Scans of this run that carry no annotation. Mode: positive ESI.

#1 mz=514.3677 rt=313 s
103.081 [150] 112.116 [33] 117.096 [73] 131.075 [999] 132.078 [75] 175.139 [32] 189.116 [76] 259.183 [63] 287.179 [22] 389.254 [27] 447.296 [966] 464.284 [25] 512.275 [35]

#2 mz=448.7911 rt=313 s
95.091 [41] 105.074 [42] 107.090 [38] 121.105 [40] 133.105 [59] 135.121 [63] 145.105 [59] 147.120 [77] 159.121 [125] 161.136 [52] 173.137 [40] 177.131 [45] 195.144 [38] 213.168 [39] 216.109 [47] 337.257 [46] 355.267 [220] 356.266 [61] 373.277 [52] 410.256 [33] 410.763 [34] 411.222 [51] 429.233 [291] 430.237 [87] 445.230 [85] 446.278 [77] 446.783 [36] 447.244 [999]

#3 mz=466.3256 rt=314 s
85.034 [107] 95.090 [39] 105.074 [37] 123.049 [221] 133.105 [43] 145.106 [37] 147.121 [42] 159.121 [97] 161.137 [54] 195.142 [43] 277.220 [56] 305.215 [224] 306.218 [61] 355.266 [250] 356.270 [62] 373.275 [66] 407.245 [65] 410.259 [46] 411.221 [49] 419.267 [53] 429.234 [281] 437.278 [86] 437.779 [37] 446.282 [198] 446.784 [81] 447.244 [999] 448.249 [212] 466.320 [350]

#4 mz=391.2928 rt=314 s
95.091 [107] 105.074 [209] 107.091 [156] 109.107 [96] 119.090 [130] 121.106 [123] 131.090 [130] 133.106 [325] 135.121 [218] 145.106 [255] 147.121 [288] 149.137 [109] 157.105 [117] 159.121 [741] 160.125 [122] 161.137 [259] 173.137 [192] 175.153 [103] 177.132 [128] 185.136 [116] 195.142 [122] 199.152 [205] 213.167 [172] 227.183 [94] 337.256 [247] 355.266 [999] 356.269 [269] 373.277 [167]

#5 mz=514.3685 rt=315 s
103.081 [170] 112.117 [46] 117.096 [60] 131.075 [931] 132.079 [79] 146.101 [33] 175.136 [35] 189.116 [53] 259.184 [194] 260.189 [32] 287.179 [71] 389.258 [20] 447.296 [999] 512.276 [30]

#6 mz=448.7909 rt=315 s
95.090 [49] 109.107 [42] 121.105 [42] 124.081 [120] 133.106 [53] 135.121 [65] 138.095 [51] 140.111 [121] 145.104 [50] 147.121 [81] 159.121 [111] 161.136 [50] 173.136 [46] 195.143 [48] 216.110 [48] 253.195 [76] 337.256 [50] 355.266 [298] 356.268 [87] 373.279 [64] 411.222 [78] 419.263 [47] 429.234 [298] 430.238 [96] 445.228 [45] 446.276 [125] 446.785 [54] 447.244 [999]

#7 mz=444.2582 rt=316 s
94.071 [46] 109.106 [33] 119.090 [31] 120.086 [51] 121.105 [29] 122.065 [193] 122.103 [45] 124.081 [110] 133.106 [48] 135.121 [31] 138.096 [999] 139.098 [73] 140.111 [212] 147.122 [50] 159.121 [63] 177.129 [42] 179.156 [38] 207.155 [182] 208.159 [36] 235.145 [76] 251.179 [491] 252.183 [74] 253.195 [68] 279.174 [91] 355.267 [62] 429.238 [97] 442.223 [28] 444.252 [221]

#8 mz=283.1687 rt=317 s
95.091 [205] 105.075 [153] 107.090 [131] 119.090 [138] 145.105 [111] 147.121 [129] 159.121 [155] 161.137 [147] 171.122 [71] 177.016 [144] 181.092 [113] 187.093 [94] 187.110 [107] 190.098 [80] 193.976 [103] 196.100 [201] 197.112 [150] 200.118 [169] 203.106 [94] 206.118 [293] 215.123 [781] 224.129 [999] 233.133 [320] 235.004 [364] 242.135 [72] 269.109 [139] 269.193 [76] 271.125 [81]

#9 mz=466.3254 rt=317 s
85.034 [320] 95.091 [32] 107.090 [30] 123.049 [651] 124.052 [62] 135.123 [34] 137.064 [27] 144.107 [112] 145.108 [30] 147.121 [27] 149.064 [34] 159.120 [55] 161.137 [39] 163.079 [55] 277.219 [165] 278.222 [25] 305.214 [699] 306.217 [157] 323.223 [28] 355.266 [87] 407.247 [153] 408.247 [40] 429.233 [100] 437.279 [27] 446.280 [47] 447.245 [324] 448.247 [63] 466.318 [999]

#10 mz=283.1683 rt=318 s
91.059 [72] 93.076 [96] 95.090 [112] 119.090 [77] 121.106 [74] 131.090 [95] 133.106 [91] 145.107 [100] 157.105 [90] 159.121 [153] 173.135 [73] 177.017 [128] 178.098 [72] 183.090 [75] 187.107 [64] 190.096 [66] 193.977 [110] 196.097 [102] 197.110 [117] 200.118 [161] 206.118 [269] 215.123 [552] 217.080 [62] 224.128 [999] 233.134 [236] 235.002 [440] 269.106 [82] 271.124 [68]

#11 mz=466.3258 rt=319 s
85.034 [542] 86.036 [26] 95.091 [32] 109.106 [31] 111.048 [36] 121.105 [30] 123.049 [999] 124.051 [78] 133.103 [27] 137.064 [64] 144.106 [132] 145.106 [34] 149.063 [35] 159.120 [41] 163.079 [60] 171.121 [24] 173.136 [25] 277.219 [181] 278.222 [55] 305.214 [933] 306.218 [227] 323.224 [27] 355.264 [33] 407.244 [163] 408.248 [42] 429.234 [38] 447.245 [110] 448.245 [28]

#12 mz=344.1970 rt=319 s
79.060 [31] 81.075 [42] 83.092 [39] 91.060 [30] 95.091 [132] 105.075 [33] 119.090 [36] 121.106 [54] 133.108 [55] 137.138 [36] 139.025 [82] 147.121 [37] 155.148 [152] 161.135 [34] 169.109 [32] 175.151 [38] 185.099 [37] 187.041 [84] 219.137 [29] 222.190 [409] 223.173 [83] 228.055 [28] 239.150 [999] 240.152 [146] 240.200 [114] 241.144 [37] 258.157 [50] 280.179 [30]

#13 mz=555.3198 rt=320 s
85.034 [566] 91.060 [141] 105.075 [273] 119.090 [562] 121.103 [119] 122.031 [308] 123.121 [138] 130.054 [999] 130.089 [164] 133.105 [478] 144.106 [657] 145.107 [134] 147.120 [172] 160.045 [226] 161.137 [143] 162.025 [164] 164.042 [334] 183.070 [137] 189.168 [976] 190.171 [188] 203.185 [200] 243.149 [264] 333.208 [653] 334.215 [177] 392.282 [199] 394.298 [231] 426.268 [287] 553.296 [196]

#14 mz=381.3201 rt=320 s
72.086 [77] 105.075 [84] 131.089 [78] 135.085 [158] 135.120 [66] 145.106 [75] 147.084 [103] 149.100 [104] 151.080 [595] 163.079 [416] 163.116 [86] 165.095 [139] 175.116 [126] 177.095 [73] 187.114 [68] 229.200 [94] 247.208 [140] 257.191 [118] 275.203 [339] 276.210 [80] 292.229 [404] 346.276 [953] 347.279 [170] 348.286 [69] 363.304 [999] 364.305 [213] 365.315 [66] 379.248 [105]

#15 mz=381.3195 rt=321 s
72.087 [91] 123.084 [66] 135.084 [207] 145.106 [79] 147.084 [108] 149.102 [117] 151.080 [581] 152.082 [63] 163.080 [539] 164.078 [62] 165.095 [130] 175.117 [135] 177.096 [76] 178.089 [75] 187.115 [73] 191.109 [65] 229.199 [107] 247.209 [181] 257.193 [171] 275.204 [401] 276.206 [74] 292.232 [263] 293.232 [67] 346.277 [999] 347.279 [212] 348.289 [96] 363.303 [869] 364.306 [149]

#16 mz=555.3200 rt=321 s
85.033 [74] 91.058 [28] 95.090 [35] 119.091 [73] 122.032 [61] 130.054 [204] 130.090 [51] 133.106 [55] 144.107 [103] 147.122 [42] 160.048 [32] 163.154 [35] 164.042 [58] 183.069 [39] 189.167 [162] 190.172 [29] 203.182 [31] 231.178 [25] 243.148 [34] 333.209 [140] 334.214 [28] 426.267 [26] 427.065 [28] 428.063 [27] 430.226 [40] 502.300 [29] 553.302 [40] 555.312 [999]

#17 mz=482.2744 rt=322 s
86.102 [157] 120.085 [81] 121.107 [60] 128.076 [86] 132.086 [82] 158.101 [337] 160.079 [166] 160.117 [66] 162.117 [217] 169.138 [140] 176.111 [999] 177.115 [178] 188.147 [410] 189.151 [68] 241.160 [99] 245.168 [183] 246.172 [60] 269.190 [147] 279.175 [119] 289.194 [743] 290.198 [191] 317.183 [239] 331.085 [91] 335.192 [973] 336.194 [208] 353.202 [756] 354.208 [152] 441.335 [62]

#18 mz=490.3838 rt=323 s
85.034 [999] 95.090 [87] 121.106 [90] 128.075 [168] 130.090 [106] 133.104 [72] 135.121 [124] 139.117 [88] 144.106 [194] 149.137 [70] 163.153 [69] 165.095 [88] 183.191 [103] 184.078 [66] 237.225 [96] 255.171 [224] 271.180 [82] 311.260 [84] 329.271 [69] 338.189 [64] 339.256 [530] 340.260 [136] 447.240 [76] 463.238 [138] 464.243 [64] 487.305 [79] 488.312 [76] 488.351 [77]

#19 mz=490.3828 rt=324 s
85.034 [999] 95.090 [127] 109.105 [103] 119.091 [103] 121.107 [131] 128.075 [198] 130.091 [178] 133.106 [96] 144.106 [263] 147.120 [117] 149.137 [119] 165.095 [215] 205.125 [104] 237.225 [229] 238.229 [96] 255.177 [340] 271.184 [119] 339.256 [464] 340.259 [127] 422.242 [141] 445.225 [95] 463.239 [436] 464.244 [102] 465.249 [153] 481.247 [233] 487.302 [102] 488.307 [127] 488.354 [163]

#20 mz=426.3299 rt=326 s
85.034 [43] 107.090 [67] 109.106 [39] 119.090 [56] 121.106 [46] 133.106 [47] 145.106 [89] 147.122 [107] 149.137 [40] 157.105 [42] 159.121 [80] 161.137 [119] 173.136 [47] 199.152 [58] 207.140 [56] 211.152 [47] 213.168 [98] 231.178 [49] 245.157 [76] 247.173 [163] 259.174 [42] 261.188 [92] 337.258 [55] 355.266 [999] 356.269 [240] 373.277 [418] 374.279 [128] 411.224 [84]

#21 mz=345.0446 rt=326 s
79.058 [44] 81.076 [55] 85.035 [114] 86.997 [60] 93.074 [41] 95.091 [101] 105.075 [35] 109.107 [69] 121.104 [77] 147.120 [79] 157.053 [37] 161.140 [41] 162.115 [39] 183.178 [49] 240.040 [50] 240.236 [999] 241.046 [653] 241.239 [142] 242.049 [109] 258.007 [424] 259.010 [48] 260.014 [39] 284.011 [49] 299.033 [777] 300.037 [154] 301.032 [44] 330.280 [38] 345.041 [344]

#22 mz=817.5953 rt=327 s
245.156 [24] 247.173 [25] 337.256 [34] 355.266 [747] 356.269 [209] 357.273 [26] 373.276 [999] 374.280 [294] 375.283 [40] 391.287 [25]

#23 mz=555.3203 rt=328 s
85.034 [883] 91.060 [95] 105.074 [105] 119.090 [219] 122.032 [284] 130.054 [105] 130.091 [515] 131.092 [74] 133.106 [189] 144.106 [495] 145.108 [68] 147.121 [98] 148.100 [117] 157.054 [92] 163.153 [70] 164.042 [256] 183.069 [247] 189.167 [322] 203.183 [272] 218.085 [67] 231.178 [154] 243.148 [147] 274.114 [288] 333.209 [999] 334.212 [245] 378.266 [194] 394.298 [147] 426.269 [156]

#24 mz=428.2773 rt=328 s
85.034 [31] 107.090 [39] 119.090 [39] 121.106 [32] 133.106 [39] 135.121 [30] 145.105 [51] 147.121 [79] 159.121 [74] 161.138 [59] 185.137 [29] 199.152 [46] 207.142 [35] 213.168 [80] 227.184 [44] 245.157 [68] 247.172 [67] 254.206 [31] 259.172 [35] 261.187 [53] 273.189 [31] 337.257 [52] 355.266 [999] 356.269 [256] 357.272 [30] 373.276 [169] 374.280 [43] 411.222 [71]

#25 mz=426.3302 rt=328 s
107.090 [41] 119.091 [32] 133.106 [26] 145.105 [43] 147.121 [81] 159.121 [76] 161.137 [60] 173.136 [26] 185.136 [32] 199.152 [50] 211.152 [32] 213.168 [76] 227.146 [31] 227.184 [42] 231.177 [26] 245.157 [66] 247.174 [66] 259.173 [27] 261.188 [44] 273.188 [27] 319.244 [26] 337.255 [45] 355.266 [999] 356.269 [275] 357.274 [30] 373.277 [175] 374.278 [42] 411.223 [75]

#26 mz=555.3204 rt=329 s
85.034 [942] 93.075 [87] 105.075 [153] 119.090 [288] 122.032 [337] 130.054 [121] 130.091 [631] 133.070 [81] 133.106 [234] 144.106 [669] 147.085 [85] 147.121 [135] 148.101 [132] 149.137 [85] 164.042 [235] 183.069 [327] 189.167 [363] 190.171 [82] 203.182 [262] 231.179 [164] 243.151 [161] 274.115 [345] 333.209 [999] 334.212 [239] 378.267 [202] 394.297 [185] 426.268 [151] 454.302 [93]

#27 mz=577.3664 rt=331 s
142.943 [22] 289.193 [51] 317.191 [21] 505.337 [999] 506.340 [297] 507.340 [56] 575.330 [23]

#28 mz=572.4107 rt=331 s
103.080 [126] 109.105 [23] 117.097 [81] 131.075 [999] 132.078 [63] 142.942 [33] 175.137 [61] 189.116 [84] 190.119 [23] 219.162 [21] 247.160 [29] 355.268 [21] 455.315 [49] 471.278 [70] 472.284 [21] 489.289 [70] 490.295 [27] 492.336 [54] 505.337 [560] 506.329 [21] 555.373 [20]

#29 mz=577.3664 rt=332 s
447.296 [23] 505.337 [999] 506.340 [270] 507.343 [47]

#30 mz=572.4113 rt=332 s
103.080 [147] 117.096 [88] 131.075 [999] 132.078 [71] 175.137 [54] 189.116 [82] 247.158 [37] 471.282 [39] 472.283 [21] 489.291 [28] 490.290 [23] 492.333 [26] 505.336 [584]

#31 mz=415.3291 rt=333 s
85.034 [514] 95.091 [170] 105.075 [209] 107.092 [249] 109.105 [164] 119.089 [165] 121.107 [207] 133.105 [253] 135.122 [152] 145.106 [247] 147.121 [249] 157.105 [200] 159.122 [359] 161.138 [274] 170.104 [166] 171.123 [183] 185.138 [155] 199.152 [164] 201.166 [179] 213.168 [327] 215.184 [153] 216.109 [208] 227.182 [175] 255.213 [249] 395.294 [172] 397.314 [999] 398.315 [289] 413.309 [373]

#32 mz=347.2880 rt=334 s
67.061 [107] 81.076 [330] 83.089 [133] 91.060 [999] 93.074 [207] 95.090 [532] 107.090 [261] 109.107 [579] 119.090 [106] 121.105 [251] 123.123 [223] 131.091 [173] 133.105 [121] 135.122 [415] 139.116 [127] 145.106 [155] 147.122 [210] 149.138 [266] 151.117 [129] 159.119 [133] 161.137 [255] 175.153 [118] 243.215 [160] 256.232 [475] 256.267 [988] 257.268 [133] 261.225 [497] 279.235 [490]

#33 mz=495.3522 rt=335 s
85.034 [209] 123.047 [280] 128.111 [134] 130.090 [169] 145.107 [110] 147.120 [155] 149.066 [153] 151.078 [147] 165.098 [139] 166.162 [120] 183.190 [248] 191.107 [115] 201.170 [123] 210.150 [149] 255.174 [999] 256.176 [153] 320.228 [187] 331.229 [340] 334.241 [136] 432.314 [189] 447.244 [156] 465.254 [206] 477.335 [552] 478.336 [144] 479.271 [133] 492.336 [399] 493.344 [259] 495.346 [307]

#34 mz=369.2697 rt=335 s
72.088 [270] 83.092 [230] 93.077 [242] 95.089 [627] 105.075 [351] 107.090 [376] 119.089 [314] 121.109 [349] 131.091 [212] 133.105 [314] 135.122 [323] 145.105 [227] 147.121 [306] 157.107 [291] 159.119 [557] 161.132 [200] 171.120 [321] 173.135 [274] 185.136 [336] 199.150 [242] 211.153 [206] 245.160 [268] 247.171 [200] 259.172 [238] 334.313 [527] 351.341 [255] 355.268 [712] 367.247 [999]

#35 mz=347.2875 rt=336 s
81.076 [209] 91.059 [999] 92.062 [103] 93.075 [106] 95.091 [404] 105.074 [72] 107.090 [238] 109.106 [312] 121.105 [199] 123.123 [170] 131.089 [81] 133.104 [101] 135.122 [141] 145.105 [106] 149.099 [73] 159.117 [70] 173.137 [121] 175.150 [96] 180.106 [110] 241.040 [78] 243.212 [73] 256.232 [645] 256.267 [962] 257.235 [128] 257.273 [169] 261.225 [243] 279.237 [227] 345.211 [94]

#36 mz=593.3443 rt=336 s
124.080 [63] 180.106 [999] 181.109 [123] 303.173 [591] 304.177 [123] 343.169 [129] 344.174 [95] 345.180 [30] 468.252 [80] 469.256 [31] 470.264 [25] 591.334 [21]

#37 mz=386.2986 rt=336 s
95.090 [386] 109.106 [506] 131.091 [183] 133.106 [180] 145.106 [234] 155.089 [246] 157.105 [279] 161.101 [164] 165.168 [198] 169.104 [274] 171.121 [145] 173.100 [370] 183.120 [332] 183.180 [154] 185.137 [170] 195.123 [160] 197.136 [237] 210.145 [392] 211.150 [268] 229.112 [141] 311.203 [816] 325.224 [153] 333.226 [219] 350.306 [147] 351.235 [246] 369.245 [999] 370.248 [227] 386.293 [842]

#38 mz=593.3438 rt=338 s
124.080 [47] 180.106 [999] 181.109 [89] 303.174 [459] 304.176 [109] 305.184 [24] 343.168 [144] 344.175 [67] 345.179 [26] 373.239 [21] 457.258 [322] 458.262 [52] 468.251 [50] 469.252 [26] 470.265 [34] 516.333 [23] 591.328 [35]

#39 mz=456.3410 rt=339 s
81.076 [28] 85.034 [325] 93.075 [38] 95.091 [37] 107.091 [49] 109.106 [39] 121.106 [114] 133.106 [42] 135.122 [121] 137.100 [30] 144.107 [106] 145.106 [40] 147.121 [62] 149.137 [60] 151.116 [31] 159.121 [32] 161.137 [45] 163.116 [30] 165.131 [39] 175.154 [28] 259.209 [61] 277.220 [281] 278.224 [83] 351.254 [75] 361.241 [71] 379.251 [93] 449.260 [46] 456.335 [999]

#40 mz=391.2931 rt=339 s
105.075 [168] 107.091 [322] 119.091 [215] 121.105 [310] 133.106 [428] 135.121 [163] 145.106 [318] 147.122 [544] 149.138 [190] 157.105 [160] 159.122 [368] 161.136 [291] 173.136 [182] 185.138 [161] 199.152 [232] 201.167 [270] 213.167 [257] 215.183 [999] 216.185 [193] 247.174 [160] 261.186 [245] 309.259 [406] 319.246 [168] 327.272 [738] 328.273 [163] 337.256 [245] 355.265 [629] 373.276 [239]

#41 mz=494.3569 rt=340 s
85.034 [362] 109.106 [35] 123.049 [538] 124.052 [32] 133.105 [25] 135.123 [26] 137.065 [53] 144.107 [94] 145.107 [30] 149.064 [35] 149.101 [72] 151.081 [26] 151.118 [27] 163.080 [45] 165.096 [49] 189.132 [40] 255.177 [26] 305.252 [114] 306.254 [29] 333.245 [578] 334.247 [143] 431.256 [29] 435.277 [120] 436.280 [54] 447.247 [31] 465.250 [34] 492.334 [94] 494.350 [999]

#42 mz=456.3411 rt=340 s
81.076 [51] 85.034 [401] 93.076 [36] 95.091 [79] 107.091 [83] 109.106 [45] 119.091 [31] 121.106 [148] 133.106 [51] 135.122 [136] 144.107 [132] 145.107 [49] 147.122 [82] 149.102 [52] 149.137 [78] 159.121 [50] 161.139 [56] 163.116 [32] 165.132 [51] 175.152 [36] 241.197 [37] 259.210 [67] 277.220 [279] 278.222 [75] 351.253 [68] 361.240 [73] 379.251 [79] 456.335 [999]

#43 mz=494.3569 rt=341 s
85.034 [300] 121.105 [61] 123.049 [522] 135.121 [58] 137.065 [82] 137.100 [50] 144.104 [103] 145.106 [97] 149.101 [94] 151.080 [78] 151.121 [53] 159.122 [90] 163.079 [54] 189.132 [56] 255.175 [53] 279.237 [49] 305.251 [100] 333.245 [702] 334.248 [185] 435.277 [153] 436.289 [52] 449.258 [100] 465.250 [55] 491.279 [57] 491.337 [84] 492.298 [69] 492.335 [85] 494.350 [999]

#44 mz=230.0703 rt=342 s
115.060 [32] 128.068 [53] 129.073 [46] 130.033 [214] 140.054 [48] 141.072 [40] 142.071 [53] 147.030 [70] 156.086 [82] 158.065 [353] 159.033 [46] 168.086 [46] 169.056 [358] 169.093 [38] 170.063 [76] 174.041 [228] 182.064 [76] 184.028 [36] 184.077 [55] 186.041 [49] 196.081 [68] 197.087 [74] 202.037 [999] 202.071 [99] 203.039 [106] 215.045 [82] 228.054 [38] 230.067 [923]

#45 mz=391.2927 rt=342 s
95.091 [199] 105.074 [188] 107.090 [245] 119.089 [174] 121.106 [266] 133.106 [288] 135.120 [247] 145.106 [411] 147.121 [548] 149.137 [206] 159.121 [500] 161.138 [531] 173.137 [279] 187.151 [175] 199.151 [321] 201.168 [288] 213.168 [259] 215.183 [495] 309.260 [478] 319.246 [199] 327.271 [742] 328.275 [205] 335.240 [218] 337.257 [395] 353.250 [313] 355.265 [999] 356.271 [298] 373.276 [303]

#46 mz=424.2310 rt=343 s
84.087 [37] 91.059 [29] 103.057 [28] 105.075 [36] 118.072 [32] 120.085 [284] 121.089 [36] 130.069 [43] 135.123 [28] 148.008 [54] 148.080 [112] 153.104 [37] 159.119 [35] 166.092 [28] 186.132 [202] 187.136 [32] 201.142 [41] 202.111 [37] 214.128 [41] 222.131 [50] 229.138 [79] 231.152 [999] 232.156 [152] 263.086 [75] 277.158 [101] 333.199 [122] 379.204 [75] 409.313 [49]

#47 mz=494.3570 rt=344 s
85.034 [481] 86.037 [27] 95.090 [23] 111.049 [27] 123.048 [828] 124.052 [79] 137.063 [37] 144.106 [140] 147.048 [20] 149.064 [36] 163.079 [39] 165.095 [49] 177.095 [20] 305.250 [207] 306.254 [52] 333.246 [999] 334.249 [272] 335.250 [26] 351.255 [36] 357.244 [29] 371.259 [22] 399.256 [21] 413.236 [23] 431.249 [53] 435.277 [216] 436.282 [78] 449.259 [43] 467.270 [32]

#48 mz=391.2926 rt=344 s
95.091 [166] 105.074 [193] 107.091 [203] 119.090 [177] 121.106 [216] 131.090 [167] 133.105 [273] 135.121 [210] 145.106 [263] 147.122 [380] 157.105 [180] 159.121 [658] 161.137 [437] 173.136 [141] 185.137 [162] 199.152 [347] 201.168 [234] 213.167 [220] 215.183 [328] 227.183 [161] 309.260 [307] 319.245 [145] 327.271 [384] 337.255 [272] 353.252 [164] 355.266 [999] 356.270 [293] 373.276 [271]

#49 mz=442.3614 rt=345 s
81.076 [21] 83.092 [24] 85.034 [533] 86.038 [29] 93.076 [13] 95.090 [41] 97.106 [22] 107.091 [14] 109.106 [34] 111.122 [14] 119.090 [18] 121.105 [27] 123.122 [21] 133.106 [17] 135.121 [21] 137.101 [13] 144.107 [115] 145.108 [14] 147.121 [33] 149.136 [22] 159.122 [11] 161.137 [25] 163.153 [15] 175.152 [15] 245.230 [18] 263.240 [28] 365.274 [21] 442.355 [999]

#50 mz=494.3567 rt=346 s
85.034 [479] 86.038 [26] 109.106 [23] 111.049 [32] 123.049 [779] 124.052 [69] 137.064 [47] 144.106 [140] 147.048 [23] 149.063 [39] 163.079 [43] 165.096 [90] 305.251 [228] 306.253 [55] 315.237 [27] 333.245 [999] 334.250 [281] 335.249 [23] 351.255 [30] 357.244 [24] 371.258 [33] 399.257 [26] 431.247 [27] 435.277 [237] 436.278 [73] 449.259 [31] 467.268 [21]

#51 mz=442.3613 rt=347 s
69.077 [22] 81.075 [53] 83.092 [52] 85.034 [999] 86.038 [39] 95.090 [78] 97.106 [42] 107.091 [31] 109.106 [58] 111.121 [25] 119.089 [37] 121.106 [64] 123.122 [59] 133.105 [37] 135.120 [55] 137.138 [26] 144.106 [171] 145.108 [32] 147.120 [60] 149.136 [47] 151.117 [33] 157.055 [25] 159.122 [32] 161.138 [44] 175.153 [35] 245.228 [27] 263.240 [50] 365.270 [40]

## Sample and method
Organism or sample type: Mus musculus
Acquired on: impact
Latitude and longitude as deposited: 32.84 N, 117.26 W
Method: LC-MS C18 positive ESI, maXis Impact
Time: day 14 post-infection
Infection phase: post
Extract: 50% methanol
Material: feces
Treatment: Trypanosoma cruzi infection (CL+Luc)
Health: Chagas disease (infected)
Accession: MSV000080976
